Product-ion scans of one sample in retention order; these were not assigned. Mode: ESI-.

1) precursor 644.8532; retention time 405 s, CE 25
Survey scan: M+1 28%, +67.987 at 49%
[112.985 <10.2%> 167.835 <7.6%> 170.100 <8.9%> 174.956 <21.7%> 214.841 <16.1%> 304.915 <100.0%> 372.905 <14.1%>]

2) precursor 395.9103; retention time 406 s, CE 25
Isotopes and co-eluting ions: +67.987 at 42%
[80.854 <9.6%> 127.435 <10.0%> 133.592 <9.1%> 174.956 <12.0%> 191.946 <100.0%> 257.001 <9.0%>]

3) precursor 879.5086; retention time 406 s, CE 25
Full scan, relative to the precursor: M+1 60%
[112.986 <85.1%> 160.180 <62.8%> 241.013 <55.0%> 253.217 <57.5%> 879.516 <100.0%>]

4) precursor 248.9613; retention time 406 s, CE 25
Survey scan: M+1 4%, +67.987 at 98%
[112.985 <100.0%> 154.974 <1.2%> 180.912 <9.9%> 180.924 <3.6%> 180.973 <1.9%> 214.186 <1.6%>]

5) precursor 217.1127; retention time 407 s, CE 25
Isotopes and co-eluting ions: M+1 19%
[87.008 <7.2%> 96.959 <14.7%> 115.089 <7.6%> 115.920 <13.5%> 120.954 <10.0%> 127.870 <29.5%> 133.018 <14.6%> 146.961 <36.9%> 148.949 <33.5%> 148.957 <34.1%> 156.895 <10.2%> 159.860 <28.2%> 170.883 <8.4%> 175.065 <100.0%> 213.764 <20.3%> 217.113 <20.3%>]

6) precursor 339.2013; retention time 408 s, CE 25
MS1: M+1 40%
[245.068 <5.3%> 301.945 <7.3%> 325.223 <5.3%> 339.200 <100.0%>]

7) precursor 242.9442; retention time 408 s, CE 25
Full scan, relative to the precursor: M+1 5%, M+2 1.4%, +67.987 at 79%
[146.961 <26.5%> 148.956 <1.7%> 174.956 <100.0%>]

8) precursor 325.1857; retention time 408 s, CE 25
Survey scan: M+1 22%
[126.904 <8.2%> 146.961 <8.9%> 174.956 <8.8%> 188.933 <4.4%> 189.008 <30.0%> 256.865 <4.3%> 257.764 <4.0%> 279.859 <6.2%> 325.184 <100.0%>]

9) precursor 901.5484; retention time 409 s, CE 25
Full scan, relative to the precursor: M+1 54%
[170.102 <31.0%> 206.160 <32.4%> 213.822 <100.0%> 301.901 <31.4%> 353.953 <27.0%> 441.059 <28.7%> 654.332 <27.4%> 901.546 <68.6%>]

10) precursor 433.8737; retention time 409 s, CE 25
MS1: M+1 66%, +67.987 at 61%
[84.438 <32.5%> 96.823 <38.0%> 174.691 <31.8%> 174.957 <100.0%> 176.477 <35.0%> 378.416 <36.8%>]

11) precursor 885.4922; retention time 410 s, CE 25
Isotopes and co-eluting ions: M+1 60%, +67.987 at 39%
[84.903 <28.9%> 163.118 <31.0%> 213.799 <91.4%> 279.235 <100.0%> 378.380 <32.5%> 817.513 <51.6%>]

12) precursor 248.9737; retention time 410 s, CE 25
[112.985 <100.0%> 180.912 <9.8%> 180.924 <3.6%> 180.973 <3.0%> 248.974 <82.2%>]

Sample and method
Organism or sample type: Homo sapiens
Acquired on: ABI Sciex 6600 TripleTOF
This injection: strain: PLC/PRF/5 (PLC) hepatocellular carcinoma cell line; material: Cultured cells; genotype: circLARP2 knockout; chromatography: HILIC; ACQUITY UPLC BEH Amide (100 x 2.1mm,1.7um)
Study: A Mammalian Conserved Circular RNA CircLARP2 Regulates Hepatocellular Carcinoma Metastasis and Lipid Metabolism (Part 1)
